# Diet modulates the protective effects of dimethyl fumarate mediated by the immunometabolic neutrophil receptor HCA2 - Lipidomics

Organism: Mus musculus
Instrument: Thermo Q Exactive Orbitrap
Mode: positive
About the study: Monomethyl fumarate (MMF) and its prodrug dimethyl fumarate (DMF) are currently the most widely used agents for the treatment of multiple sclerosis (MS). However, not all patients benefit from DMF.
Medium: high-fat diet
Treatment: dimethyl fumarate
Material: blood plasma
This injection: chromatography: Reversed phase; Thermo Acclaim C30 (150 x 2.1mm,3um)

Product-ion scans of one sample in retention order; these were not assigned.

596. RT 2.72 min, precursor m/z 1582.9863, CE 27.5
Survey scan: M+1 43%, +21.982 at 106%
MZ|height
124.4812|3
146.9819|6
153.5264|3
162.0264|3
176.1105|2
184.0738|27
198.0900|5
219.2346|3
225.5444|3
227.3219|3
345.1401|3
483.2499|100
484.2529|56
485.2564|16
502.3291|4
520.3408|19
534.3594|4
542.3236|70
543.3271|40
544.3337|23
608.3087|4
823.2242|5
830.6732|5
1309.6436|4

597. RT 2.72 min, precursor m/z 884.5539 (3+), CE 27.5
MZ|height
195.1230|3
199.0976|5
221.1391|4
239.1491|5
243.1240|5
244.2865|3
283.1769|9
287.1517|5
307.2640|22
308.2686|7
309.2795|100
309.3144|5
310.2849|11
327.2036|7
371.2282|9
375.2036|6
415.2567|5
419.2312|6
547.3339|5
1406.4673|4
1438.8473|4
1773.8568|4

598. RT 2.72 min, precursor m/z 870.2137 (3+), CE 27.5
MZ|height
181.0855|3
195.1232|5
199.0968|3
221.1390|8
239.1493|8
243.1229|5
281.2489|4
283.1761|13
283.2655|4
287.1500|5
291.2683|2
307.2641|15
308.2673|6
309.2797|100
310.2817|16
327.2025|12
331.1763|4
362.4102|2
371.2294|10
375.2040|6
415.2556|6
419.2305|5
459.2828|3
463.2574|5
503.3022|4
760.4662|3
1567.2476|3
1613.5798|4

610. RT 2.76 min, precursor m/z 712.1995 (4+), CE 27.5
MZ|height
197.5630|5
221.1381|7
239.1483|7
275.0033|6
283.1758|11
283.2647|18
307.2640|28
309.2797|100
310.2830|15
375.2059|6
503.3089|10
1132.2008|9
1328.3242|9
1756.2352|9

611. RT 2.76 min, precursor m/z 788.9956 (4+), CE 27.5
MZ|height
221.1390|7
239.1500|7
265.2535|3
269.1404|4
283.1758|5
283.2639|8
303.4599|3
307.2640|3
309.2797|100
310.2841|17
327.2028|9
371.2307|7
397.2460|3
408.7559|3
415.2573|4
419.2314|3
421.4049|3
459.2791|3
1018.6915|4
1214.2325|4
1251.8120|4
2538.2588|5

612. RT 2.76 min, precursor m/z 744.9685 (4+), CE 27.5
MZ|height
221.1396|5
239.1503|10
243.1242|4
265.2524|4
283.1767|6
283.2642|9
287.1489|4
307.2636|4
309.2798|100
310.2840|9
327.2022|8
415.2527|7
495.6967|6
521.8127|6
599.6370|5
749.0009|6
1212.0236|6
1590.6080|7

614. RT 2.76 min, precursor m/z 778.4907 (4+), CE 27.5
MZ|height
221.1394|5
225.1104|3
239.1494|7
261.6155|2
283.1768|8
283.2642|7
287.0383|3
287.1480|3
309.2795|100
309.3153|5
310.2834|28
327.2028|7
331.1776|5
371.2290|4
375.2031|4
382.4161|3
415.2531|3
459.2816|4
503.3078|4
793.1363|3
927.7620|3
1096.1068|3

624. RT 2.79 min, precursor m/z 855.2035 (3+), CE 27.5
MZ|height
177.1128|24
195.1232|3
199.0968|4
221.1386|5
239.1503|9
243.1236|3
265.2547|3
283.1754|9
283.2636|4
287.1502|3
307.2646|5
309.2796|100
310.2833|16
327.2017|8
331.1766|4
371.2278|4
375.2020|3
415.2557|4
459.2806|3
463.2555|2

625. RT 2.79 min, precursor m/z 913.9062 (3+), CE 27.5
MZ|height
195.1234|3
221.1397|5
239.1506|4
243.1239|3
265.2545|3
283.1770|8
283.2638|3
287.1494|2
307.2645|10
309.2275|2
309.2796|100
310.2826|16
327.2043|6
331.1766|3
371.2301|6
375.2040|4
415.2560|5
419.2292|4
463.2548|2
507.2794|2
1472.5032|2
1600.8739|2

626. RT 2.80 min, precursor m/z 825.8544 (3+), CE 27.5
MZ|height
175.0965|5
177.1127|25
195.1224|6
199.0967|4
221.1390|5
239.1497|7
243.1235|6
281.2482|4
283.1750|11
283.2637|10
287.1492|4
297.2800|2
307.2644|11
308.2678|6
309.2796|100
310.2833|10
327.2024|9
331.1758|5
371.2309|7
375.2031|5
377.8037|2
405.1331|3
415.2576|4
419.2285|5
463.2517|3
1890.7399|3
2063.8494|4

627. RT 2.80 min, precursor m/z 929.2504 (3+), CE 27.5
MZ|height
195.1239|4
199.0976|2
219.1232|2
221.1383|2
239.1497|4
243.1223|2
283.1767|6
283.2628|4
287.1500|3
309.2795|100
310.2831|22
327.2040|8
331.1762|2
371.2283|4
375.2060|3
415.2542|2
419.2310|3
507.2842|4
678.0122|2

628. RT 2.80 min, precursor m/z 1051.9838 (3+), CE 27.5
MZ|height
309.2800|100
310.2835|21
397.7226|15
482.3236|18
483.2550|25
508.3443|27
542.3232|36
544.3431|37
656.8307|19
790.2160|20
3112.4592|31

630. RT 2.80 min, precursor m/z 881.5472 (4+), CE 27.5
MZ|height
283.1743|12
283.2650|10
309.2793|100
310.2844|19
327.2002|10
371.2320|9
415.2545|8
608.9667|8
2016.6755|11

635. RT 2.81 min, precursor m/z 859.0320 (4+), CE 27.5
MZ|height
283.1774|9
283.2642|6
295.3529|8
309.2797|100
310.2825|19
405.5247|8
420.7405|7
490.1038|7
564.1724|8
902.6418|9
2287.9592|10
3425.9114|10

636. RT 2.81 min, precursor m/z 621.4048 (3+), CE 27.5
MZ|height
133.1615|46
138.4010|49
161.0745|49
184.9230|56
191.3619|63
226.0607|72
281.2483|80
656.6589|94
787.8846|88
1522.1254|100

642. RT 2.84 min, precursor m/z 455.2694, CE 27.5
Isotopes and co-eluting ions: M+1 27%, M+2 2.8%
MZ|height
57.0701|2
70.0654|2
85.0525|26
90.0375|5
91.9533|2
119.0733|5
120.0812|35
121.0891|4
146.0605|17
152.0533|21
161.0720|5
163.1125|3
175.0869|8
176.0946|6
186.0925|6
189.1028|11
203.1185|50
235.0907|85
236.0984|80
236.1228|3
237.1059|8
292.1376|2
343.1488|7
399.2113|100
399.2662|2
455.2749|7

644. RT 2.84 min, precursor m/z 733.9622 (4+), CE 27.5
MZ|height
221.1393|7
222.6580|3
239.1501|6
243.1245|3
260.3225|3
283.1778|9
283.2642|6
309.2795|100
310.2828|17
327.2029|6
385.2108|3
415.2523|3
419.2341|4
459.2869|4
547.3383|5
766.7357|4
960.6524|4
1344.6392|4
1670.0040|4
1831.3353|5
2230.6094|5

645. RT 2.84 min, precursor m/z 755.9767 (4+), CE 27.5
MZ|height
219.1238|3
221.1392|6
225.1136|2
239.1495|6
243.1238|4
265.2523|2
283.1765|7
283.2637|10
287.1490|4
309.2796|100
310.2837|24
311.2817|2
327.2018|6
331.1759|2
353.3048|2
371.2303|4
375.2020|5
413.5677|2
415.2560|4
419.2342|2
459.2831|2
507.2803|3
538.9005|2
835.8182|3
851.9393|3
1095.4928|3
1158.3385|3
1656.2860|3

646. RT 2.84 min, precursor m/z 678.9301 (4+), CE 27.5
MZ|height
263.5036|12
283.2635|28
309.2788|100
398.9499|14
662.6798|18
852.9536|16
1292.1641|19
1698.3745|20
1980.6907|24

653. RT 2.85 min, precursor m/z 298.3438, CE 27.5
MZ|height
67.0259|1
69.9720|1
91.9495|6
298.3478|100

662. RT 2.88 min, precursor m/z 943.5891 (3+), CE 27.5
MZ|height
199.0970|2
221.1387|4
239.1497|4
283.1758|7
309.2798|100
310.2835|17
327.2023|5
371.2303|4
415.2560|3
419.2288|4
463.2564|2
507.2823|3
2618.5200|2
2694.8599|2

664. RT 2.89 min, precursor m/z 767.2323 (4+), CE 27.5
MZ|height
221.1394|6
239.1504|7
243.1241|3
283.1776|4
283.2647|8
287.1496|5
309.2796|100
310.2835|16
327.2029|6
331.1766|4
371.2290|6
415.2556|7
459.2837|3
503.3150|3
547.3353|2
551.3110|5
623.7076|2
635.3912|3
820.9196|2
914.8309|3
1580.5345|2

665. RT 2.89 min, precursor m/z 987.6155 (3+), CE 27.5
MZ|height
221.3158|2
239.1497|6
257.7417|3
283.1782|5
287.1490|3
309.2796|100
309.3143|5
310.2822|15
327.2026|4
331.1763|2
371.2299|3
375.2043|5
415.2520|3
418.3099|3
463.2568|4
518.3249|4
1352.0562|4
1378.2465|4
1711.7362|4
1722.5690|4
2060.4336|4

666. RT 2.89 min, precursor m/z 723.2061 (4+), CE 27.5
MZ|height
199.0970|3
215.4063|2
221.1389|6
239.1497|8
243.1240|3
265.1663|3
271.6536|3
274.5987|3
283.1776|4
283.2639|12
287.1496|3
309.2797|100
310.2836|12
327.2022|6
350.7413|3
375.2025|4
419.2281|4
558.5630|4
866.0079|3
1071.4768|3
1387.5055|4
1663.8015|4
2184.4932|4

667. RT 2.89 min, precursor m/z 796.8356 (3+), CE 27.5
MZ|height
175.0970|6
177.1128|29
195.1224|5
199.0966|2
201.1133|3
221.1391|5
239.1496|5
243.1232|3
265.2543|4
274.8359|2
283.1757|6
283.2641|10
287.1498|5
309.2796|100
310.2831|18
327.2022|5
331.1772|5
371.2276|6
375.2040|3
419.2286|3
463.2606|3
1799.7919|4
2023.7822|4
2246.9006|3

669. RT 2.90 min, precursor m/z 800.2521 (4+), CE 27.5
MZ|height
219.1224|2
221.1387|5
239.1491|7
283.1757|8
284.3181|2
287.1524|3
309.2795|100
310.2823|15
327.2024|7
331.1762|5
371.2269|5
375.2000|2
415.2525|2
459.2831|5
470.1579|3
503.3097|3
554.2371|3
700.9515|3
1664.4946|3
2799.2944|3

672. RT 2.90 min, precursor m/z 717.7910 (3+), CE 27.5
MZ|height
155.0703|14
177.1127|51
182.5864|9
190.3492|12
221.1402|20
237.1631|10
283.2641|28
307.2631|100
309.2811|67
371.9589|11
383.6909|15
510.9401|15
576.2144|15
595.4536|18
1746.2590|18
1842.5208|19

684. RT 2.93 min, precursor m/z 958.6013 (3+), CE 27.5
MZ|height
199.0977|3
221.1391|4
239.1495|4
283.1761|5
287.1497|4
307.2649|8
308.2662|3
309.2796|100
310.2834|21
327.2023|5
328.2074|2
331.1755|3
371.2297|4
375.2034|4
415.2561|3
419.2283|3
459.2834|3
463.2573|4
507.2828|3
551.3093|2

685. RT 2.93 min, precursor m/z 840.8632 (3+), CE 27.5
MZ|height
175.0966|5
177.1127|23
184.0737|7
195.1228|3
221.1388|4
239.1494|6
243.1236|2
283.1758|7
283.2640|8
287.1508|3
309.2796|100
310.2831|20
327.2020|8
331.1765|4
371.2301|5
375.2039|3
415.2543|3
419.2301|5
459.2845|2
463.2560|3
503.3118|2
507.2821|2

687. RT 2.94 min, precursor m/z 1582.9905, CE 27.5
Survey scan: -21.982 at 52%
MZ|height
130.8152|6
146.9823|37
161.3385|5
173.8483|7
183.2784|6
193.1602|6
198.0901|7
244.0264|7
267.4959|8
313.2759|16
392.4405|8
459.2492|82
460.2542|22
518.3232|100
519.3284|31
533.2676|54
534.2724|23
592.3424|26
1414.1134|11
1455.6604|11

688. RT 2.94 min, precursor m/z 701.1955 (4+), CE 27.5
MZ|height
239.1494|7
283.2655|23
309.2794|100
309.3099|8
310.2845|14
507.1797|8
518.3224|9
655.2551|7
936.4898|9
1381.8882|9
1539.6110|9
1788.7491|9
2772.7334|10

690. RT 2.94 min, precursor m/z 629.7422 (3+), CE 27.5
MZ|height
133.0864|100
150.0533|31
158.6042|34
177.1126|41
217.2603|39
241.1205|36
260.8779|33
307.2642|95
307.4836|40
372.0183|47
506.1390|48
625.7756|58
1336.6011|58

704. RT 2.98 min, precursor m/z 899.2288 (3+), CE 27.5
MZ|height
195.1230|3
199.0966|2
221.1384|3
239.1499|4
243.1232|2
283.1761|5
283.2647|2
287.1495|2
309.2796|100
310.2830|18
327.2019|5
353.3063|2
371.2278|4
375.2023|3
415.2552|3
419.2278|3
463.2548|3
507.2806|2

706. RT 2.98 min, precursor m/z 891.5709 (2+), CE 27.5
MZ|height
131.0703|8
133.0864|100
137.0601|8
155.0707|9
175.0967|8
177.1125|36
184.0739|4
239.1501|6
283.1751|11
283.2640|56
283.2930|5
284.2682|12
287.1466|4
307.2643|92
309.2796|25
327.2030|8
351.2886|5
371.2284|7
375.2029|9
419.2278|7
457.9169|6
546.3600|8
800.4317|4
1193.5326|5
1439.7954|5
1494.3518|5
1613.2972|5
1619.0824|5

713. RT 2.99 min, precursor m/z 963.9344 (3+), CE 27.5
MZ|height
219.8224|11
241.4307|11
283.2647|35
309.2794|100
310.2859|18
327.2044|13
420.4808|11
437.6278|13
459.2583|12
867.2682|12
985.7289|18
1181.3348|17
1594.2098|16
1642.2063|16
2315.2166|18

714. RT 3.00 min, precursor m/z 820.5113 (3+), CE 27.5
MZ|height
175.0969|3
177.1128|22
195.1226|3
199.0964|2
221.1380|5
239.1496|8
243.1227|4
265.2534|4
283.1763|10
287.1478|2
309.2794|100
310.2827|18
327.2032|6
331.1771|3
371.2286|2
375.2070|3
419.2290|4
459.2822|3
562.7643|2
822.3722|2

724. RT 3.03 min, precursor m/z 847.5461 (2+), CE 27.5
MZ|height
123.1166|5
125.0601|3
131.0702|7
133.0864|100
137.0597|9
149.1333|4
155.0711|10
175.0964|7
177.1129|34
187.7457|3
195.1229|4
221.1381|9
239.1496|9
243.1224|5
283.1753|7
283.2643|53
284.2682|12
287.1488|5
288.8899|5
289.2523|7
307.2639|96
307.2972|8
309.2797|18
351.2899|5
375.2045|6
419.2288|8
460.7986|5

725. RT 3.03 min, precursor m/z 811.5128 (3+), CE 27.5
MZ|height
175.0970|4
177.1127|19
195.1236|5
199.0977|3
221.1405|3
239.1509|5
243.1246|4
265.2548|3
283.1760|9
283.2642|7
287.1512|4
309.2797|100
310.2831|18
327.2038|4
331.1766|3
371.2299|5
375.2039|4
415.2564|3
419.2324|3
507.2823|2

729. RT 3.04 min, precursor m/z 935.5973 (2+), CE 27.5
MZ|height
133.0864|100
137.0592|14
152.0673|6
172.7925|6
177.1124|34
189.3960|7
192.1682|7
195.1230|6
223.7393|7
229.4632|6
231.8595|6
239.1498|13
283.2637|35
284.2665|15
307.2643|95
309.2806|34
371.2316|10
396.4744|9
1117.5854|10
1146.9637|11

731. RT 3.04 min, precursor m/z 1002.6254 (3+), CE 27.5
MZ|height
219.9914|3
221.1389|4
239.1492|4
243.1263|4
243.9942|3
283.1772|8
307.2653|9
309.2798|100
310.2832|21
327.1998|4
374.7088|3
388.4650|4
468.6432|4
478.3338|5
491.7925|5
496.3422|11
506.3664|9
507.3626|4
510.5101|4
590.4424|4
754.9927|6
1257.1206|6
1852.7106|6
2154.2844|5
2204.5708|6

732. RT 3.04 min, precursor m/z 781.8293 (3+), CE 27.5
MZ|height
172.0350|3
175.0970|4
177.1127|25
195.1227|7
199.0962|5
206.1329|3
219.1232|3
221.1393|7
239.1483|5
243.1236|9
251.5514|3
283.1765|11
283.2638|8
287.1493|7
307.2636|31
308.2682|4
309.2797|100
310.2839|12
327.2019|4
331.1765|8
371.2284|6
375.2024|7
415.2593|5
419.2270|6
1241.2175|4
1269.0087|6
1269.2926|5
1526.8613|4

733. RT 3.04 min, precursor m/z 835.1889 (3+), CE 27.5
MZ|height
175.0966|4
177.1127|15
195.1230|4
199.0970|3
221.1384|2
239.1498|6
243.1241|3
247.2426|2
283.1761|7
283.2654|3
287.1494|2
309.2795|100
310.2830|16
327.2029|7
331.1767|3
371.2284|3
375.2026|4
415.2567|2
419.2304|3
463.2567|2
1055.5557|2
1315.6036|2
1888.4622|2
2154.2153|2

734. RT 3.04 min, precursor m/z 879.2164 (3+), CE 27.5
MZ|height
199.0969|3
221.1383|2
239.1503|5
269.1403|2
279.5919|2
283.1760|4
283.2638|4
287.1497|3
298.4770|2
309.2794|100
309.3151|5
310.2834|16
327.2015|5
331.1764|3
371.2294|6
375.2045|5
412.0701|2
415.2589|3
431.3708|2
459.2856|4
507.2800|3
933.5020|3
1066.3041|3
1542.9689|3

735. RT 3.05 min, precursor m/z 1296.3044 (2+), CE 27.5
MZ|height
210.7099|4
217.6309|4
309.2796|41
313.2765|6
318.4898|4
459.2506|58
460.2533|20
518.3232|100
519.3265|35
599.6775|5
1013.6714|6
1014.6657|10
1156.7347|7
1235.2539|6

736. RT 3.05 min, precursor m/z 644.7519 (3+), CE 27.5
MZ|height
133.0864|100
134.2060|5
145.0096|6
175.0965|6
177.1130|41
196.2458|6
221.1386|9
224.0165|7
236.1226|7
237.4746|7
257.2472|10
262.7257|6
299.0233|7
301.2776|8
307.2634|16
309.2802|18
348.6599|9
442.7023|8
452.4877|9
587.7529|10
620.1984|8

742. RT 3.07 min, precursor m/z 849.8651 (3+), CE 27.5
MZ|height
175.0971|4
177.1128|18
195.1241|3
199.0975|2
221.1390|3
239.1499|7
243.1234|3
283.1758|8
287.1486|2
309.2797|100
310.2828|20
327.2056|3
331.1752|3
371.2296|5
375.2023|4
460.2915|2
463.2566|3
551.3080|2

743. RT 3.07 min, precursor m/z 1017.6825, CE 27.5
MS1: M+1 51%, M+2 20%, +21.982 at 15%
MZ|height
86.0967|4
104.1073|25
184.0740|100
478.3305|4
496.3411|15
522.3586|5

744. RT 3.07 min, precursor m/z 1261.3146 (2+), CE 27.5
MZ|height
313.2751|2
459.2495|80
460.2529|11
510.3557|3
518.3236|100
519.3265|16
1013.6606|8
1014.6617|4

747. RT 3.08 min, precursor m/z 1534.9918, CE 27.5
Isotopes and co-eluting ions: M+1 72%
MZ|height
116.3046|6
146.9822|24
154.3105|5
162.8260|5
213.4220|6
248.8477|6
459.2491|100
485.2639|52
508.7971|6
518.3249|74
544.3401|56
630.2818|6

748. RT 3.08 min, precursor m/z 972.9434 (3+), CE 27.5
MZ|height
221.1387|4
239.1490|3
283.1757|4
295.9081|2
309.2797|100
310.2821|14
327.2022|3
336.7443|3
371.2285|6
618.8373|2
663.1549|3
947.7369|3
1007.6581|3
1014.4959|3
1979.5898|3
2095.5898|3
2535.8433|4

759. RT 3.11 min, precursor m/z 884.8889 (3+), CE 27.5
MZ|height
195.1232|2
199.0969|2
221.1385|3
239.1499|5
243.1227|3
283.1769|5
287.1493|4
309.2796|100
310.2829|16
327.2030|5
331.1752|2
371.2280|4
375.2021|2
415.2541|3
419.2276|3
463.2553|2
507.2816|2
